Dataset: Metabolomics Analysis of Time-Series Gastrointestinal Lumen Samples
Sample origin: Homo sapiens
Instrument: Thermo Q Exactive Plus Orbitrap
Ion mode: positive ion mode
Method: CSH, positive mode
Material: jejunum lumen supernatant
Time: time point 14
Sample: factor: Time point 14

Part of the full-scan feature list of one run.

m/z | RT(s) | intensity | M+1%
350.2556 | 441 | 2.0e5 | -
654.6054 | 441 | 1.3e5 | -
593.6003 | 442 | 4.8e5 | 37
671.5254 | 442 | 3.4e5 | 45
529.4635 | 442 | 2.7e5 | 34
666.5698 | 442 | 2.6e5 | 52
615.5824 | 442 | 2.3e5 | -
680.7052 | 442 | 2.3e5 | 23
694.7211 | 442 | 2.0e5 | 54
694.6007 | 442 | 2.0e5 | 43
1021.8093 | 442 | 1.3e5 | 64
626.5746 | 442 | 5.3e5 | 35
647.5040 | 442 | 4.4e5 | 35
638.6586 | 442 | 1.7e5 | -
334.2364 | 442 | 1.5e5 | -
787.6027 | 443 | 1.8e5 | 71
196.1802 | 443 | 1.5e5 | -
180.1027 | 443 | 1.2e5 | -
196.1600 | 443 | 1.6e5 | -
140.9979 | 443 | 1.2e5 | -
673.5193 | 444 | 2.0e5 | 55
653.5934 | 444 | 1.3e5 | -
652.5907 | 445 | 3.2e5 | -
196.1809 | 446 | 1.7e5 | -
398.8992 | 446 | 1.4e5 | -
871.5771 | 447 | 3.2e5 | 60
297.2631 | 447 | 1.3e5 | -
214.1497 | 447 | 6.6e5 | -
142.0043 | 447 | 3.7e5 | -
214.0362 | 448 | 5.2e5 | -
346.8821 | 449 | 1.5e5 | -
140.0688 | 449 | 1.3e5 | -
321.2605 | 449 | 1.2e5 | -
422.8836 | 449 | 1.3e5 | -
602.8618 | 450 | 1.2e5 | -
252.0468 | 450 | 2.0e5 | -
200.1928 | 450 | 1.8e5 | -
530.8626 | 450 | 1.6e5 | -
195.1866 | 451 | 1.4e5 | -
214.0543 | 452 | 1.2e5 | -
214.1170 | 452 | 1.6e5 | -
850.6782 | 453 | 8.1e5 | 56
685.5407 | 453 | 5.4e5 | 45
828.6959 | 453 | 2.7e5 | -
410.8578 | 453 | 1.3e5 | -
198.1968 | 453 | 1.3e5 | -
214.1131 | 454 | 2.0e5 | -
804.5496 | 454 | 2.2e5 | 23
680.5852 | 455 | 6.7e5 | 45
834.2435 | 455 | 3.3e5 | -
214.1095 | 455 | 2.7e5 | -
701.5145 | 455 | 2.6e5 | 19
708.6166 | 455 | 2.5e5 | 55
258.1508 | 455 | 1.7e5 | -
829.6989 | 455 | 1.4e5 | -
220.0519 | 455 | 1.4e5 | -
142.0044 | 456 | 3.6e5 | -
832.2441 | 456 | 5.2e5 | 79
213.2288 | 457 | 2.1e5 | -
214.9580 | 457 | 1.9e5 | -
180.1026 | 457 | 1.5e5 | -
210.0592 | 457 | 1.3e5 | -
635.5038 | 458 | 5.9e5 | 37
1009.8091 | 458 | 3.0e5 | 70
1216.0695 | 458 | 1.5e5 | 85
576.5378 | 458 | 1.3e5 | -
687.5168 | 458 | 1.2e5 | -
614.5747 | 458 | 7.1e5 | 36
579.5370 | 458 | 2.9e5 | 34
797.6303 | 458 | 1.7e5 | 33
196.1602 | 458 | 1.6e5 | -
556.8630 | 458 | 1.6e5 | -
397.3806 | 459 | 1.3e5 | -
214.0325 | 459 | 7.2e5 | -
436.3289 | 459 | 1.9e5 | -
643.6075 | 459 | 1.3e5 | -
1242.0854 | 460 | 2.2e5 | 65
158.1910 | 460 | 1.6e5 | -
663.5233 | 460 | 1.7e5 | -
1036.8281 | 461 | 2.3e5 | -
713.5334 | 461 | 3.2e5 | 51
341.3068 | 461 | 2.7e5 | 19
605.5524 | 462 | 6.2e5 | 46
724.6844 | 462 | 5.5e5 | 48
710.6684 | 462 | 5.0e5 | 51
259.1484 | 462 | 4.8e5 | -
1268.1014 | 462 | 4.7e5 | 96
662.5233 | 462 | 4.6e5 | -
339.2907 | 462 | 2.8e5 | -
696.6517 | 462 | 2.1e5 | 61
198.1966 | 462 | 1.4e5 | -
180.1602 | 462 | 1.4e5 | -
736.6839 | 462 | 1.3e5 | 43
159.0272 | 462 | 1.5e5 | -
623.5631 | 462 | 1.4e5 | -
130.1618 | 463 | 1.7e5 | -
139.1235 | 463 | 7.7e5 | -
694.6380 | 463 | 5.9e5 | 45
1035.8249 | 463 | 3.1e5 | -
341.3178 | 463 | 2.0e5 | -
383.3649 | 463 | 1.9e5 | -
1294.1157 | 463 | 1.9e5 | 125
750.6997 | 463 | 1.6e5 | 64
687.5358 | 464 | 4.9e5 | 47
196.1807 | 464 | 2.0e5 | -
631.5686 | 464 | 1.7e5 | -
214.1062 | 464 | 5.5e5 | -
140.9979 | 465 | 1.2e5 | -
356.9108 | 465 | 2.7e5 | -
670.6132 | 465 | 2.1e5 | 45
142.0044 | 466 | 3.6e5 | -
644.5980 | 466 | 2.9e5 | 49
622.6161 | 466 | 2.0e5 | 41
955.7615 | 466 | 1.4e5 | -
196.1666 | 467 | 4.4e5 | -
214.0680 | 467 | 2.1e5 | -
214.0362 | 468 | 5.4e5 | -
619.5086 | 470 | 8.4e5 | 50
369.3531 | 471 | 6.0e5 | 33
642.5854 | 471 | 3.2e5 | 47
614.5532 | 471 | 2.4e5 | -
661.5413 | 471 | 2.0e5 | 25
656.5850 | 471 | 1.6e5 | 57
635.4825 | 471 | 1.5e5 | 54
196.1808 | 472 | 1.6e5 | -
772.2769 | 473 | 1.5e5 | 72
214.1460 | 474 | 5.8e5 | -
436.3287 | 474 | 1.7e5 | -
160.0150 | 474 | 1.5e5 | -
196.1622 | 474 | 1.4e5 | -
180.1026 | 474 | 1.4e5 | -
196.1599 | 475 | 1.7e5 | -
214.1062 | 475 | 3.9e5 | -
135.1021 | 476 | 7.5e5 | -
769.4535 | 476 | 1.9e5 | 62
896.7196 | 476 | 1.3e5 | 36
424.8984 | 477 | 2.1e5 | -
214.1131 | 478 | 2.7e5 | -
214.0645 | 478 | 2.2e5 | -
284.9114 | 478 | 1.4e5 | -
214.1194 | 478 | 1.3e5 | -
195.1866 | 478 | 1.4e5 | -
198.1776 | 479 | 3.1e5 | -
214.1448 | 480 | 5.0e5 | -
125.9867 | 480 | 1.3e5 | -
653.5660 | 481 | 3.9e5 | 40
252.0468 | 481 | 2.4e5 | -
304.2622 | 481 | 1.6e5 | -
237.0770 | 481 | 1.5e5 | -
669.5400 | 481 | 1.5e5 | -
659.5613 | 481 | 1.3e5 | -
360.3251 | 481 | 1.3e5 | -
180.1602 | 482 | 1.4e5 | -
142.0044 | 482 | 4.0e5 | -
159.0272 | 482 | 1.4e5 | -
139.1235 | 483 | 7.2e5 | -
198.1814 | 483 | 2.9e5 | -
469.3307 | 483 | 1.5e5 | -
398.8993 | 483 | 1.5e5 | -
861.6620 | 483 | 3.8e5 | 60
198.1967 | 483 | 1.3e5 | -
414.8699 | 483 | 1.3e5 | -
214.1445 | 484 | 5.1e5 | -
213.2284 | 484 | 1.5e5 | -
214.0337 | 485 | 7.3e5 | 10
167.1550 | 485 | 1.5e5 | -
217.1055 | 485 | 2.9e5 | -
334.2367 | 485 | 1.8e5 | -
359.3284 | 485 | 1.5e5 | -
198.1964 | 485 | 1.3e5 | -
430.2452 | 486 | 3.3e5 | -
297.2632 | 486 | 1.5e5 | -
354.8960 | 486 | 1.4e5 | -
378.2997 | 486 | 1.4e5 | -
880.7224 | 486 | 1.2e5 | -
214.1507 | 486 | 4.9e5 | 19
908.2623 | 486 | 2.9e5 | 56
658.6142 | 486 | 1.9e5 | 48
906.2634 | 486 | 3.5e5 | -
907.2643 | 487 | 3.3e5 | -
131.1634 | 488 | 7.8e5 | -
214.0366 | 488 | 3.9e5 | -
196.1807 | 488 | 1.6e5 | -
227.2074 | 488 | 1.4e5 | -
934.2741 | 488 | 1.2e5 | -
173.0792 | 488 | 2.3e5 | -
220.9352 | 489 | 2.7e5 | -
466.8870 | 489 | 2.0e5 | -
626.3515 | 489 | 1.2e5 | -
151.0971 | 489 | 2.2e5 | -
478.8457 | 490 | 1.3e5 | -
214.9579 | 490 | 1.7e5 | -
198.1967 | 490 | 1.4e5 | -
804.5501 | 491 | 2.6e5 | -
159.0273 | 491 | 1.5e5 | -
692.8377 | 491 | 1.4e5 | -
288.9232 | 491 | 5.7e5 | -
878.7101 | 491 | 5.1e5 | 61
214.1097 | 491 | 2.8e5 | -
856.7273 | 491 | 1.8e5 | -
385.3805 | 492 | 1.3e5 | -
180.1026 | 493 | 1.4e5 | -
577.4980 | 493 | 2.2e5 | 56
214.1130 | 493 | 1.8e5 | -
196.1807 | 494 | 1.4e5 | -
128.9540 | 494 | 1.8e5 | -
279.2332 | 494 | 1.5e5 | -
663.5355 | 495 | 8.3e5 | 49
350.2555 | 495 | 1.8e5 | -
366.3745 | 495 | 1.3e5 | -
607.5685 | 495 | 7.9e5 | 50
1272.1335 | 495 | 4.5e5 | 91
1037.8410 | 495 | 4.0e5 | 72
715.5486 | 495 | 2.8e5 | -
209.2021 | 495 | 1.5e5 | -
670.6378 | 496 | 4.7e5 | 42
214.0645 | 496 | 1.4e5 | -
726.6997 | 496 | 2.3e5 | 53
142.0044 | 497 | 3.6e5 | -
341.3066 | 497 | 1.4e5 | -
125.1079 | 497 | 4.8e5 | -
712.6841 | 497 | 1.6e5 | -
422.3283 | 497 | 1.2e5 | -
744.8554 | 498 | 1.2e5 | -
674.5804 | 499 | 8.7e5 | -
669.6251 | 499 | 2.7e5 | -
196.1816 | 499 | 1.7e5 | -
849.6620 | 499 | 2.6e5 | -
214.1166 | 499 | 1.5e5 | -
1063.8561 | 499 | 1.3e5 | -
142.0044 | 500 | 3.9e5 | -
696.6522 | 500 | 1.3e5 | -
668.6216 | 500 | 6.7e5 | -
214.1062 | 500 | 5.1e5 | -
689.5509 | 500 | 3.9e5 | 57
214.0714 | 500 | 3.8e5 | -
675.5838 | 500 | 2.4e5 | -
385.3805 | 500 | 1.3e5 | -
383.3649 | 501 | 2.1e5 | -
850.6654 | 501 | 2.0e5 | -
1064.8581 | 501 | 1.4e5 | -
196.1806 | 501 | 1.6e5 | -
214.0358 | 502 | 5.6e5 | -
187.0583 | 502 | 2.4e5 | -
214.0320 | 502 | 7.0e5 | -
214.1497 | 502 | 6.2e5 | -
198.1775 | 502 | 2.7e5 | -
196.1599 | 504 | 1.7e5 | -
650.6470 | 504 | 1.4e5 | -
672.6295 | 505 | 2.4e5 | 54
899.6797 | 505 | 1.3e5 | -
198.1776 | 505 | 3.0e5 | -
196.1621 | 505 | 1.4e5 | -
684.6165 | 506 | 1.3e5 | -
214.1476 | 507 | 7.5e5 | 12
214.0680 | 507 | 1.5e5 | -
196.1810 | 508 | 1.7e5 | -
699.5929 | 508 | 1.5e5 | 70
198.1967 | 508 | 1.4e5 | -
689.5720 | 508 | 1.6e5 | -
210.0592 | 508 | 1.4e5 | -
837.6622 | 509 | 3.9e5 | 56
214.1130 | 509 | 1.6e5 | -
291.2443 | 509 | 1.5e5 | -
198.1968 | 510 | 1.4e5 | -
214.1445 | 511 | 4.6e5 | -
858.7222 | 511 | 4.6e5 | 65
880.6552 | 511 | 2.2e5 | -
397.3820 | 511 | 1.9e5 | -
879.6507 | 511 | 1.7e5 | -
885.7181 | 511 | 1.6e5 | -
214.1095 | 512 | 2.8e5 | -
214.0645 | 512 | 2.1e5 | -
196.1807 | 512 | 1.6e5 | -
142.0044 | 512 | 3.9e5 | -
436.3288 | 514 | 2.2e5 | -
864.7292 | 514 | 1.6e5 | -
128.9540 | 514 | 1.3e5 | -
284.9114 | 514 | 1.3e5 | -
196.1808 | 514 | 1.5e5 | -
366.3746 | 514 | 1.4e5 | -
183.1947 | 514 | 1.2e5 | -
982.2820 | 515 | 2.4e5 | -
981.2835 | 515 | 2.0e5 | -
198.1786 | 515 | 1.9e5 | -
197.1682 | 515 | 1.2e5 | -
213.2288 | 515 | 1.8e5 | -
980.2835 | 516 | 1.9e5 | -
214.0348 | 516 | 7.5e5 | -
983.2788 | 516 | 1.4e5 | -
158.0200 | 516 | 1.2e5 | -
139.1235 | 517 | 7.6e5 | -
478.8458 | 517 | 1.2e5 | -
214.1445 | 518 | 5.2e5 | -
198.1967 | 519 | 1.3e5 | -
448.3521 | 519 | 1.2e5 | -
142.0043 | 519 | 3.9e5 | -
196.1601 | 519 | 1.7e5 | -
354.8960 | 520 | 1.4e5 | -
214.1510 | 521 | 4.8e5 | -
196.1622 | 521 | 1.3e5 | -
702.8668 | 521 | 1.3e5 | -
817.6142 | 522 | 4.9e5 | 70
812.6586 | 522 | 2.6e5 | -
840.6888 | 522 | 2.0e5 | 24
469.3306 | 522 | 1.3e5 | -
159.0273 | 522 | 1.3e5 | -
866.6955 | 522 | 1.3e5 | -
214.0315 | 523 | 6.9e5 | -
865.6928 | 523 | 1.9e5 | -
813.6614 | 523 | 1.3e5 | -
158.0200 | 523 | 1.2e5 | -
214.1500 | 524 | 5.6e5 | -
196.1808 | 525 | 1.8e5 | -
214.1132 | 525 | 1.7e5 | -
159.0272 | 525 | 1.6e5 | -
195.1865 | 529 | 1.5e5 | -
410.8578 | 529 | 1.8e5 | -
294.2440 | 529 | 1.5e5 | -
786.8434 | 530 | 1.2e5 | -
214.1062 | 531 | 5.3e5 | -
214.0345 | 532 | 7.3e5 | -
789.5972 | 532 | 2.2e5 | 46
214.1128 | 532 | 1.8e5 | -
773.6230 | 532 | 2.3e5 | 54
196.1806 | 532 | 1.6e5 | -
214.1443 | 533 | 4.4e5 | -
675.5925 | 533 | 2.2e5 | -
414.8698 | 533 | 1.4e5 | -
717.5818 | 534 | 1.4e5 | -
697.6561 | 535 | 1.4e5 | -
200.1927 | 535 | 1.8e5 | -
214.1478 | 535 | 7.4e5 | -
701.6084 | 536 | 7.7e5 | 48
696.6519 | 536 | 1.7e5 | -
180.1026 | 536 | 1.7e5 | -
214.0609 | 536 | 1.3e5 | -
236.1685 | 537 | 1.4e5 | -
196.1599 | 537 | 1.7e5 | -
214.0678 | 539 | 2.3e5 | -
214.9575 | 539 | 2.0e5 | -
214.0313 | 539 | 7.0e5 | 15
214.1171 | 539 | 1.7e5 | -
196.1621 | 539 | 1.2e5 | -
131.1634 | 540 | 8.3e5 | -
214.0650 | 540 | 2.0e5 | -
581.5289 | 540 | 1.5e5 | -
178.1345 | 540 | 1.3e5 | -
533.5285 | 541 | 3.1e5 | 47
139.1235 | 541 | 7.5e5 | -
1055.3012 | 541 | 1.6e5 | -
1054.3005 | 541 | 1.5e5 | -
214.0352 | 542 | 6.7e5 | -
214.1215 | 542 | 1.2e5 | -
1056.3001 | 542 | 2.1e5 | 49
291.2442 | 542 | 1.4e5 | -
198.1969 | 542 | 1.3e5 | -
743.6183 | 544 | 2.1e5 | -
422.3278 | 545 | 1.2e5 | -
196.1808 | 545 | 1.6e5 | -
125.9867 | 545 | 1.3e5 | -
196.1599 | 546 | 1.5e5 | -
214.0319 | 547 | 7.6e5 | -
352.2472 | 547 | 1.3e5 | -
209.2020 | 549 | 1.4e5 | -
210.0592 | 549 | 1.9e5 | -
214.1232 | 550 | 1.3e5 | -
227.2073 | 551 | 1.6e5 | -
214.1095 | 551 | 2.7e5 | -
825.6429 | 551 | 1.4e5 | 82
715.6237 | 552 | 1.6e5 | -
692.8366 | 553 | 1.5e5 | -
142.0043 | 553 | 4.0e5 | -
192.1391 | 554 | 2.2e5 | -
214.0679 | 555 | 2.2e5 | -
159.0272 | 555 | 1.5e5 | -
198.1965 | 555 | 1.3e5 | -
214.0362 | 555 | 5.7e5 | -
213.2287 | 555 | 2.1e5 | -
921.7543 | 557 | 1.2e5 | 73
196.1598 | 557 | 1.7e5 | -
158.0200 | 557 | 1.3e5 | -
214.1484 | 558 | 7.6e5 | -
142.9968 | 558 | 3.2e5 | -
214.0713 | 558 | 3.1e5 | -
214.1128 | 558 | 2.1e5 | -
214.9574 | 559 | 2.0e5 | -
490.8714 | 559 | 1.4e5 | -
198.1967 | 559 | 1.3e5 | -
214.0610 | 559 | 1.2e5 | -
214.1509 | 559 | 4.9e5 | 9
135.1021 | 559 | 7.3e5 | -
198.1786 | 560 | 2.2e5 | -
196.1806 | 560 | 1.7e5 | -
214.1445 | 561 | 4.8e5 | -
803.5468 | 563 | 5.5e5 | 51
237.0768 | 563 | 1.6e5 | -
196.1808 | 563 | 1.7e5 | -
304.2622 | 563 | 1.4e5 | -
215.1058 | 563 | 1.3e5 | -
